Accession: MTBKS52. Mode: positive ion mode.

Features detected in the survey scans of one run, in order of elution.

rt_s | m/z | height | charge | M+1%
1001 | 423.346 | 7.1e0 | - | -
1001 | 580.586 | 3.3e1 | - | -
1001 | 783.593 | 3.3e1 | - | -
1001 | 171.152 | 1.6e1 | - | -
1001 | 627.551 | 1.2e1 | - | -
1002 | 650.665 | 3.5e1 | - | -
1002 | 554.571 | 2.9e1 | - | -
1002 | 593.488 | 1.4e1 | - | -
1002 | 724.688 | 1.0e1 | - | -
1002 | 596.611 | 3.0e1 | - | -
1002 | 607.599 | 2.8e1 | - | -
1002 | 170.101 | 1.3e1 | - | -
1003 | 564.554 | 3.7e1 | - | -
1003 | 672.639 | 2.4e1 | - | -
1003 | 565.561 | 2.4e1 | - | -
1003 | 694.702 | 1.5e1 | - | -
1003 | 560.532 | 1.3e1 | - | -
1003 | 568.593 | 3.0e1 | - | -
1003 | 619.593 | 1.7e1 | - | -
1003 | 574.548 | 1.6e1 | - | -
1003 | 671.617 | 1.6e1 | - | -
1003 | 611.626 | 1.1e1 | - | -
1004 | 660.643 | 2.9e1 | - | -
1004 | 591.560 | 2.7e1 | - | -
1004 | 586.541 | 1.6e1 | - | -
1004 | 102.094 | 1.6e1 | - | -
1004 | 558.505 | 1.0e1 | - | -
1004 | 392.288 | 3.2e1 | - | -
1004 | 624.645 | 2.6e1 | - | -
1004 | 628.567 | 1.8e1 | - | -
1004 | 650.541 | 4.7e0 | - | -
1005 | 642.603 | 2.2e1 | - | -
1005 | 536.525 | 2.0e1 | - | -
1005 | 657.624 | 1.7e1 | - | -
1005 | 528.550 | 1.0e1 | - | -
1005 | 505.447 | 9.1e0 | - | -
1005 | 583.486 | 8.1e0 | - | -
1005 | 634.625 | 3.6e1 | - | -
1005 | 560.521 | 1.7e1 | - | -
1005 | 567.556 | 1.6e1 | - | -
1005 | 679.701 | 1.6e1 | - | -
1005 | 512.524 | 1.4e1 | - | -
1005 | 112.015 | 1.3e1 | - | -
1005 | 675.681 | 1.2e1 | - | -
1005 | 102.074 | 9.0e0 | - | -
1006 | 406.331 | 2.6e1 | - | -
1006 | 581.587 | 2.5e1 | - | -
1006 | 629.585 | 1.6e1 | - | -
1006 | 229.139 | 1.2e1 | - | -
1006 | 549.515 | 2.4e1 | - | -
1006 | 659.620 | 1.7e1 | - | -
1006 | 539.526 | 1.6e1 | - | -
1007 | 594.589 | 3.6e1 | - | -
1007 | 538.529 | 2.9e1 | - | -
1007 | 607.608 | 2.5e1 | - | -
1007 | 646.626 | 2.4e1 | - | -
1007 | 632.620 | 2.1e1 | - | -
1007 | 548.519 | 2.1e1 | - | -
1007 | 537.532 | 1.6e1 | - | -
1007 | 546.489 | 1.4e1 | - | -
1007 | 452.417 | 1.1e1 | - | -
1007 | 799.677 | 1.1e1 | - | -
1007 | 339.352 | 1.1e1 | - | -
1007 | 112.089 | 1.1e1 | - | -
1007 | 740.689 | 7.8e0 | - | -
1007 | 606.589 | 3.7e1 | - | -
1007 | 580.585 | 3.3e1 | - | -
1007 | 610.616 | 2.6e1 | - | -
1007 | 642.592 | 2.4e1 | - | -
1007 | 565.551 | 2.2e1 | - | -
1007 | 639.572 | 1.1e1 | - | -
1008 | 541.124 | 2.2e1 | - | -
1008 | 570.594 | 2.0e1 | - | -
1008 | 706.730 | 1.8e1 | - | -
1008 | 103.957 | 1.5e1 | - | -
1008 | 525.514 | 1.4e1 | - | -
1008 | 703.689 | 8.1e0 | - | -
1008 | 538.173 | 3.3e1 | - | -
1008 | 630.596 | 3.3e1 | - | -
1009 | 618.589 | 3.0e1 | - | -
1009 | 552.558 | 2.4e1 | - | -
1009 | 647.632 | 2.1e1 | - | -
1009 | 663.669 | 2.0e1 | - | -
1009 | 129.992 | 1.5e1 | - | -
1009 | 443.332 | 1.3e1 | - | -
1009 | 136.022 | 9.1e0 | - | -
1009 | 171.152 | 8.0e0 | - | -
1009 | 243.900 | 5.1e0 | - | -
1009 | 674.665 | 2.2e1 | - | -
1009 | 549.526 | 1.6e1 | - | -
1009 | 157.083 | 1.2e1 | - | -
1010 | 660.641 | 2.5e1 | - | -
1010 | 510.498 | 2.0e1 | - | -
1010 | 102.094 | 1.6e1 | - | -
1010 | 243.122 | 6.7e0 | - | -
1010 | 590.569 | 2.8e1 | - | -
1010 | 649.643 | 2.3e1 | - | -
1010 | 215.129 | 1.6e1 | - | -
1010 | 394.311 | 1.4e1 | - | -
1010 | 707.670 | 1.4e1 | - | -
